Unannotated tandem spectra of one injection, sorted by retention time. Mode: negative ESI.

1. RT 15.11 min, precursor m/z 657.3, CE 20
339.1 39
362.2 100
389.0 45
433.0 58
452.9 53
472.9 42
493.0 50
512.9 46
516.9 42
536.9 41
557.0 48
576.9 66
616.9 55
636.9 85

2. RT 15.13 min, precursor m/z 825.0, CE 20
475.0 35
517.0 33
520.9 29
540.9 33
595.0 29
600.9 38
621.0 35
664.9 30
684.9 30
704.9 42
724.9 30
744.9 37
804.9 36
824.9 100

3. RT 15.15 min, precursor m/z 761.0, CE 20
339.0 21
405.2 29
516.9 44
557.0 23
576.9 21
601.0 22
640.9 31
660.8 33
680.9 34
700.9 32
715.5 63
720.9 36
740.9 26
760.9 100

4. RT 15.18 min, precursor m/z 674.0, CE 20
340.0 23
426.0 26
449.9 38
467.9 25
469.9 37
489.9 22
513.9 20
554.0 20
574.0 31
593.9 29
613.9 63
633.9 36
653.9 54
673.9 100

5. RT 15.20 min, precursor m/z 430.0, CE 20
304.0 7
306.0 14
310.0 9
322.0 6
326.0 9
330.0 16
342.0 7
344.0 7
350.0 14
370.0 35
381.9 9
390.0 40
409.9 29
430.0 100

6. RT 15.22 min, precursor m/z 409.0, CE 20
265.0 6
285.0 5
301.0 7
303.0 8
305.0 25
309.0 8
323.0 6
325.0 5
329.0 19
341.0 9
349.0 20
369.0 31
388.9 30
409.0 100

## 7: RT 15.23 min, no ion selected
420.5 59
501.6 59
686.6 59
743.8 41
772.2 53
807.2 53
834.4 100

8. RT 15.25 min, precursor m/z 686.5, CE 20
309.0 63
416.9 75
443.0 84
460.9 75
463.0 59
482.9 55
502.9 55
522.9 86
542.9 78
586.9 80
606.9 65
626.9 83
646.9 68
666.9 100

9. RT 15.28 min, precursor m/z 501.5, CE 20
297.2 50
316.0 46
317.1 74
338.0 61
339.0 46
345.0 65
361.0 61
377.0 48
378.0 59
413.9 52
440.9 51
461.9 62
481.9 100
501.2 50

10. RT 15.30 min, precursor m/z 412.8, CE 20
113.0 17
269.0 16
305.0 13
307.0 10
309.0 9
313.0 10
325.0 18
333.0 20
345.0 17
353.0 43
367.0 10
373.0 40
392.9 54
412.9 100

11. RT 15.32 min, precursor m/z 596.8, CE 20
379.1 28
392.9 34
412.9 34
432.9 66
448.9 32
453.0 31
477.0 48
496.9 29
511.0 28
517.0 35
536.9 30
556.9 37
576.9 69
596.9 100

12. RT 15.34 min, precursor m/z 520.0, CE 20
113.0 16
308.0 18
316.0 16
336.0 14
356.0 18
376.0 18
400.0 12
420.0 29
439.9 25
459.9 34
474.3 16
479.9 29
500.0 23
520.0 100

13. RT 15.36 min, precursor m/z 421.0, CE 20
159.1 9
227.0 9
267.1 7
301.1 22
313.0 7
317.0 18
321.0 25
333.0 14
341.0 50
343.0 7
361.0 36
381.0 36
400.9 43
420.9 100

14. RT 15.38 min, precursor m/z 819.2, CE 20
313.2 85
341.0 59
348.9 40
443.8 44
465.0 44
484.9 45
505.0 100
526.9 44
574.9 50
635.0 46
678.9 62
758.9 78
778.9 68
818.9 90

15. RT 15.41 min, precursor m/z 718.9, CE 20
255.2 33
355.0 25
369.0 21
474.9 29
494.9 26
514.9 30
554.9 31
598.9 25
618.9 31
639.0 31
658.9 37
678.8 36
698.9 45
718.9 100

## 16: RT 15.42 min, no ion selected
402.4 62
427.7 88
435.5 100
447.7 88
495.2 50
512.4 38
562.7 19
744.3 88
769.8 69
773.5 19
789.4 62
806.2 31

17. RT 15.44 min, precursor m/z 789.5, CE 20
369.0 29
401.0 29
410.9 34
441.0 38
448.9 47
465.2 33
491.2 43
497.0 34
544.9 29
584.9 38
603.0 32
626.0 43
729.4 92
789.2 100

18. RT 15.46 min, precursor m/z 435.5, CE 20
255.2 4
264.0 4
312.0 12
327.1 4
332.0 5
355.0 8
356.0 9
375.0 7
376.0 16
389.2 4
396.0 9
407.3 10
415.9 9
435.1 100

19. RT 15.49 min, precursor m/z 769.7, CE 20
369.9 15
486.0 16
497.9 17
565.9 38
585.9 18
606.0 15
609.9 25
649.9 23
669.9 28
689.9 32
709.9 26
729.9 39
769.5 100
769.9 77

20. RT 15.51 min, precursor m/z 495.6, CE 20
304.1 13
327.1 10
327.9 22
332.0 17
388.0 13
395.9 13
416.0 21
432.0 13
436.0 29
449.4 13
455.9 42
475.9 25
495.4 100
496.0 93

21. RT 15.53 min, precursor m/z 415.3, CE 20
219.1 10
251.0 10
271.0 13
307.0 8
311.0 14
315.0 12
324.9 8
327.0 8
331.0 8
335.0 19
355.0 31
374.9 30
394.9 31
415.0 100

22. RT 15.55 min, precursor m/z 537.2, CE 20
325.0 16
353.0 38
355.1 17
372.9 45
393.0 31
412.9 22
416.9 16
436.9 22
456.9 28
476.9 31
496.9 43
516.9 42
536.9 100
537.5 60

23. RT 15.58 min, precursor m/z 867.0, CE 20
380.9 48
388.9 69
443.1 40
458.9 40
547.0 43
577.0 46
618.9 40
622.8 41
683.0 46
686.9 65
722.8 40
726.9 40
767.0 67
866.9 100

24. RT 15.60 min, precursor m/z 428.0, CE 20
243.9 11
300.0 8
304.0 11
306.2 8
308.0 18
320.0 7
322.0 10
324.1 11
328.0 13
348.0 30
368.0 44
388.0 36
408.0 31
427.9 100

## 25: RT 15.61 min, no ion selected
459.8 12
462.9 75
746.6 100
806.6 31
815.1 38
833.2 88

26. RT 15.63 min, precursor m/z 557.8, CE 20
326.0 14
334.0 14
352.0 16
366.0 17
368.0 12
402.0 12
417.9 15
469.9 13
473.2 13
477.9 17
497.9 51
517.9 30
537.9 46
557.9 100

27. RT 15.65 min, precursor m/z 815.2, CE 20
305.1 38
331.0 44
387.0 37
455.1 38
504.9 52
541.0 53
550.9 37
570.9 41
590.9 41
611.0 61
623.3 39
734.9 37
794.9 62
814.9 100

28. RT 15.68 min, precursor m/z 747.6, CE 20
255.3 52
256.2 23
283.3 22
343.1 39
357.1 22
404.9 32
475.0 20
511.1 23
564.0 34
627.8 22
687.4 100
687.9 28
747.4 65
747.9 50

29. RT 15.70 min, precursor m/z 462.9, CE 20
299.0 16
311.1 12
317.0 13
319.0 26
323.0 16
339.0 25
355.0 11
359.0 17
363.0 22
382.9 28
403.0 65
422.9 45
442.9 30
462.9 100

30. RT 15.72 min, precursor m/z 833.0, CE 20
281.2 49
283.3 26
309.3 79
310.3 20
508.3 28
508.9 18
509.2 12
535.0 13
568.9 16
628.9 18
669.0 11
772.5 100
773.5 52
833.0 29

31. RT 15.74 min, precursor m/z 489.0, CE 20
305.0 12
341.0 12
343.0 12
345.0 18
365.0 19
368.9 20
381.0 18
384.9 12
389.0 18
409.0 44
428.9 41
449.0 38
468.9 40
488.9 100

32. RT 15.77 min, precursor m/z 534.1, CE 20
342.0 18
350.0 15
370.0 14
390.0 14
394.0 13
410.0 12
414.0 16
430.0 12
434.0 14
454.0 28
473.9 38
493.9 22
513.9 36
533.9 100

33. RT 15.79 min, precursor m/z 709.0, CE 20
443.0 23
464.9 24
484.9 35
494.9 21
504.9 36
523.0 32
548.9 21
563.0 21
588.9 35
608.9 25
628.9 28
669.0 28
688.9 47
708.9 100

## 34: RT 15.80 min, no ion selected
402.5 18
408.8 45
427.5 100
441.3 14
445.9 59
489.0 41
745.5 50
789.4 23
806.8 23
832.7 14

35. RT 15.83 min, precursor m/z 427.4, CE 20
301.0 27
303.0 25
307.0 33
308.1 26
326.9 25
347.0 55
348.0 31
367.0 100
368.0 50
381.4 32
386.9 31
387.9 43
406.9 36
408.0 64

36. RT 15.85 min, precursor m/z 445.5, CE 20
302.1 22
316.9 16
322.1 14
342.1 14
343.2 24
346.1 16
366.0 15
385.0 30
386.0 63
401.9 15
404.9 16
406.0 45
425.9 37
445.9 100

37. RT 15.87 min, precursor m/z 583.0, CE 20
359.0 25
379.0 47
397.0 23
399.0 33
418.9 43
438.9 27
458.9 23
462.9 24
482.9 26
502.9 31
522.9 36
542.9 27
562.9 44
582.9 100

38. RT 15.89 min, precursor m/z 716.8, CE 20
255.3 37
281.2 53
433.0 56
450.9 30
468.9 42
489.0 49
507.0 36
532.9 44
552.9 33
636.9 56
656.8 72
676.9 35
716.5 69
716.9 100

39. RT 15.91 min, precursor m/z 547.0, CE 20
316.9 41
343.0 45
345.0 35
363.0 50
380.9 29
383.0 59
395.9 31
400.9 27
446.9 64
466.9 54
486.9 88
506.9 70
526.9 84
546.9 100

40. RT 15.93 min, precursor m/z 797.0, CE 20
379.0 59
450.9 52
512.9 75
548.9 51
572.9 53
592.9 74
612.9 71
630.9 52
636.9 84
656.9 60
716.9 64
756.9 55
776.9 100
796.9 100

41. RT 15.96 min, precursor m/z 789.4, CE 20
445.0 93
459.0 77
471.1 68
484.9 86
502.9 86
519.9 82
537.0 84
561.0 100
582.8 75
608.9 68
625.0 86
708.9 77
748.9 75
769.0 77

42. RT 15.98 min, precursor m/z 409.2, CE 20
265.1 5
301.0 9
305.0 23
309.0 9
321.0 7
323.0 5
325.0 7
329.0 20
341.0 11
349.0 20
361.0 6
369.0 24
388.9 18
409.0 100

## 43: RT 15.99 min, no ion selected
417.4 21
447.2 62
500.3 100

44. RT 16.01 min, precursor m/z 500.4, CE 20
316.0 17
317.0 19
356.9 22
376.9 17
380.9 22
419.9 19
420.9 19
440.0 26
440.9 28
460.0 24
460.9 25
480.0 40
480.9 26
500.0 100

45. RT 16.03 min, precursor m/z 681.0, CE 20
391.0 22
417.0 22
476.9 21
515.0 24
516.9 30
520.9 24
540.9 22
560.9 23
580.9 23
600.9 45
620.9 30
640.9 42
660.9 30
680.9 100

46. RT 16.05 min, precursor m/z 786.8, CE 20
391.0 26
414.9 33
417.2 87
435.2 57
477.0 33
522.9 34
587.0 26
602.9 36
646.9 33
706.9 35
727.0 25
746.9 44
766.9 35
786.9 100

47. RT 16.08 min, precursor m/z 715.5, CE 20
314.9 5
367.9 6
369.9 10
387.2 17
429.0 6
430.9 5
454.1 5
468.9 6
472.0 9
512.1 8
615.9 6
669.3 8
696.0 7
715.5 100

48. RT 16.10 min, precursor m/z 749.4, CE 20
305.0 25
347.2 24
359.0 25
390.9 25
430.9 25
445.0 44
484.8 26
514.9 33
516.0 27
562.9 44
568.9 25
605.0 28
649.0 35
709.0 100

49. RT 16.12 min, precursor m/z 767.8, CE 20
303.3 65
304.2 45
308.0 29
428.8 27
441.9 32
452.9 39
483.9 63
498.0 37
530.0 29
607.9 63
644.0 39
687.9 42
707.9 32
767.9 100

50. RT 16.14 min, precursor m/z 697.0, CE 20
433.0 75
473.0 75
493.0 47
512.9 47
529.0 53
533.0 55
553.0 75
556.9 66
596.9 87
617.0 58
636.9 89
656.9 80
676.9 93
696.9 100

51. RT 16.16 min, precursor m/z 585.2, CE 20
305.0 29
335.0 37
359.0 30
400.9 39
418.9 47
425.0 25
440.9 40
465.0 41
485.0 39
511.2 62
524.9 66
545.0 32
584.9 100
585.2 36

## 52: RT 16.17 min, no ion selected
447.2 53
474.6 17
511.2 33
747.0 100

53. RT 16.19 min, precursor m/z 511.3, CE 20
307.0 15
319.0 21
327.0 29
347.0 16
367.0 22
385.0 17
390.9 19
411.0 37
430.9 27
450.9 26
470.9 38
490.9 38
511.0 100
511.4 25

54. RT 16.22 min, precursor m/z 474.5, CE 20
307.1 4
319.0 5
323.0 4
351.0 7
355.0 7
365.0 7
367.0 5
375.0 11
394.9 9
407.0 5
414.9 17
434.9 6
454.9 10
474.2 100

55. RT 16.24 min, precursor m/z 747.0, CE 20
380.9 27
409.2 26
470.9 29
473.0 44
474.9 28
480.9 32
497.0 35
503.0 29
606.9 37
646.9 33
686.8 49
687.4 46
727.0 42
746.9 100

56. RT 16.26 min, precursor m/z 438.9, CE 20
309.0 10
315.0 12
319.0 15
331.0 14
335.0 33
338.9 17
351.0 14
353.1 10
355.0 20
359.0 26
379.0 49
398.9 38
419.0 39
438.9 100

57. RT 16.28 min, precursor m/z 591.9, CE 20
302.1 10
340.0 12
341.9 11
358.0 14
382.0 14
388.0 12
405.9 22
431.9 9
492.0 14
507.9 19
532.0 39
552.0 15
571.9 30
591.9 100

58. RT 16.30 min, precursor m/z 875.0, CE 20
384.9 70
386.9 50
442.9 51
455.0 45
460.9 47
535.0 55
590.9 80
605.0 43
714.9 83
734.9 61
774.8 63
814.8 96
854.9 100
874.8 92

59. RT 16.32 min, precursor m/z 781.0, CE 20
345.0 25
357.0 33
419.0 36
435.0 26
492.9 42
519.0 44
541.0 29
554.9 33
556.9 32
576.9 34
615.0 41
637.0 34
661.0 33
780.9 100

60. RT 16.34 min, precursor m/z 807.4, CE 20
255.2 23
256.2 18
283.3 39
307.0 11
342.9 12
436.9 12
444.9 12
481.2 12
508.3 14
509.3 12
542.9 17
658.8 12
747.4 100
807.7 15

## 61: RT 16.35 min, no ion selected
432.0 100
446.8 45
471.2 40
745.5 20
834.5 10

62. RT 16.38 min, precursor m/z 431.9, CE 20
288.0 7
304.0 10
306.0 12
308.0 20
312.0 12
328.0 12
332.0 15
344.0 11
346.0 8
352.0 26
372.0 34
392.0 30
412.0 28
431.9 100

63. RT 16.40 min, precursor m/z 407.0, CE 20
283.1 10
299.0 10
303.0 12
303.4 8
307.0 18
319.0 13
327.0 24
339.1 14
347.0 51
367.0 49
387.0 44
387.2 27
407.0 100
407.2 80

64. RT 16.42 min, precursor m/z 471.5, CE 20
308.0 17
313.0 20
327.1 15
343.0 16
348.0 14
351.0 13
352.0 22
368.0 14
392.0 14
411.9 40
432.0 29
450.9 20
452.0 52
471.2 100

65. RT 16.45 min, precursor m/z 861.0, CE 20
309.3 10
311.3 9
337.3 22
369.0 5
556.9 6
634.9 5
636.9 6
657.0 9
680.9 7
800.5 100
801.5 11
820.9 7
840.9 7
860.8 16

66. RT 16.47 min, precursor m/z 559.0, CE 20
302.9 21
305.0 29
343.0 26
354.9 28
375.0 21
394.9 33
418.8 28
439.0 24
458.9 36
479.0 42
498.9 42
518.9 42
539.0 54
558.9 100

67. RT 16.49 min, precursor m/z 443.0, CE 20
299.0 15
303.0 8
317.0 14
319.0 13
323.0 10
339.0 10
343.0 13
355.0 9
363.0 27
375.0 7
382.9 37
402.9 26
423.0 36
442.9 100

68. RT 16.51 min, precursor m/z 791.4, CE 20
255.2 20
439.0 14
443.0 13
465.0 27
467.2 21
472.0 16
478.9 13
492.3 27
493.3 78
517.1 11
543.0 14
559.1 26
567.0 18
731.5 100

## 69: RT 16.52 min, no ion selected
637.6 100
864.5 100
870.6 100
972.5 33

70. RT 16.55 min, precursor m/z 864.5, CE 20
309.1 42
437.0 57
492.9 49
499.0 40
536.9 42
542.9 42
660.9 58
724.8 46
784.8 75
804.8 46
824.8 92
844.9 47
864.4 100
864.8 57

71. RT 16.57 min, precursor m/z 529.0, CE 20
305.0 35
325.0 37
345.0 25
365.0 41
385.0 32
404.9 23
409.0 32
429.0 32
448.9 34
468.9 40
488.9 33
509.0 61
528.9 100
529.3 26

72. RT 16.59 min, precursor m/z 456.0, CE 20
308.2 11
312.0 37
330.0 15
336.0 12
351.9 37
356.0 17
370.0 13
375.9 30
396.0 35
410.4 17
416.0 36
435.9 50
456.0 100
456.3 24

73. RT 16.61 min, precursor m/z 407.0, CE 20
299.0 12
301.0 13
303.0 18
307.0 34
319.0 17
323.0 14
327.0 16
347.0 42
361.1 16
367.0 44
386.9 42
387.2 29
406.9 93
407.2 100

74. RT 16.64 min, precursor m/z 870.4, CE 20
306.9 52
333.3 96
341.1 72
347.0 52
361.2 100
400.9 48
492.9 65
505.1 56
560.8 46
576.9 52
650.8 56
731.8 61
750.9 72
850.9 67

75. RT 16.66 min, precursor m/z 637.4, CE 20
317.0 22
325.4 44
327.0 22
385.0 39
395.0 26
412.9 24
430.9 30
432.9 47
453.0 27
517.0 24
576.9 28
591.5 100
617.9 37
637.5 78

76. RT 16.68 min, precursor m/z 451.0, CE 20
267.0 12
287.1 14
303.0 12
307.0 32
327.0 29
330.9 16
347.0 15
351.0 20
371.0 25
391.0 54
405.3 22
411.0 38
430.9 45
450.9 100

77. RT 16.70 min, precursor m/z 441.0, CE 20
261.0 9
297.0 9
313.0 11
317.0 59
321.0 11
337.0 29
341.0 15
353.0 11
357.0 11
361.0 22
381.0 45
400.9 28
420.9 44
440.9 100

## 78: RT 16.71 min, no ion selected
406.1 100
474.5 7
808.0 14
830.8 39

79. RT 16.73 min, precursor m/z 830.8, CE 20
281.2 52
411.0 20
453.0 23
458.9 26
460.9 20
506.3 23
533.0 24
579.0 23
606.9 20
642.9 20
664.9 28
770.5 100
810.9 45
830.9 49

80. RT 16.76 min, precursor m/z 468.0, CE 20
164.1 6
231.2 10
304.0 10
322.0 9
324.0 19
344.0 12
364.0 16
368.0 29
388.0 19
407.9 32
428.0 23
447.9 29
467.9 100
468.4 14

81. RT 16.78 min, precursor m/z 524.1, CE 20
356.0 16
376.0 19
379.9 21
399.9 12
404.0 12
419.9 13
423.9 15
435.9 13
444.0 26
464.0 37
483.9 22
503.9 39
523.9 100
524.4 36

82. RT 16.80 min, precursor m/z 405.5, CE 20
302.0 20
306.0 15
317.1 29
318.0 26
325.0 11
326.0 13
344.9 12
346.0 29
359.1 17
360.0 15
366.0 19
386.0 30
387.2 31
405.2 100

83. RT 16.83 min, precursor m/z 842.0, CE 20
349.0 55
366.0 77
374.0 68
385.0 65
450.2 85
467.2 98
468.0 92
614.0 62
617.9 88
695.8 60
701.9 70
741.9 80
801.9 100
841.9 85

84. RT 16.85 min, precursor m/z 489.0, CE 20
323.0 7
325.0 10
341.0 11
345.0 16
365.0 11
369.0 29
380.9 9
389.0 22
401.0 9
408.9 26
429.0 31
448.9 35
468.9 38
488.9 100

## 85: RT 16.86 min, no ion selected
416.0 56
432.6 100
447.4 22
498.2 100
746.0 30

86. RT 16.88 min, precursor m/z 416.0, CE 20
244.0 7
296.1 10
310.0 7
312.0 12
316.0 10
316.2 5
330.0 10
336.0 34
352.9 5
356.0 34
370.0 10
376.0 21
395.9 27
416.0 100

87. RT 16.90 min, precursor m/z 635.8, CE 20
325.2 26
332.0 17
392.0 25
409.9 18
432.0 28
452.0 17
470.0 17
536.0 19
555.9 21
575.9 20
595.9 21
616.0 25
635.5 48
635.9 100

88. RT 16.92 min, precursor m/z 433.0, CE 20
172.1 16
214.2 15
305.0 12
307.1 12
309.0 21
325.0 15
329.0 13
333.0 17
353.0 54
373.0 45
393.0 31
405.2 12
413.0 38
432.9 100

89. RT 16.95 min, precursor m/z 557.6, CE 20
326.1 18
346.0 18
370.0 31
372.9 18
374.0 37
437.9 27
457.9 25
473.2 28
497.9 51
511.3 19
517.9 44
537.9 54
557.3 28
558.0 100

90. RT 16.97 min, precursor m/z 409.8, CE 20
302.0 24
303.8 12
304.0 11
306.0 26
310.0 12
325.1 13
330.0 28
342.0 15
345.9 28
349.9 27
363.9 23
370.0 33
390.0 25
410.0 100

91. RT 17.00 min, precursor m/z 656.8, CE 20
318.9 29
334.9 27
345.0 25
367.0 29
388.9 38
393.0 26
413.0 27
448.9 34
536.9 30
549.0 38
556.9 23
617.0 26
637.0 46
656.9 100

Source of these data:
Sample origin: Mus musculus
Acquired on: ABI Sciex 5500 QTrap
Sample: method: precursor scan 283, negative mode, C18; time: embryonic day 18.5; material: embryonic eye lens; genotype: Gpx4 knockout; chromatography: Reversed phase; Thermo Accucore C18 (100 x 4.6mm, 2um); sample source: Eye lens tissue
Title: Deficiency in glutathione peroxidase 4 (GPX4) results in abnormal lens development and newborn cataract
Repository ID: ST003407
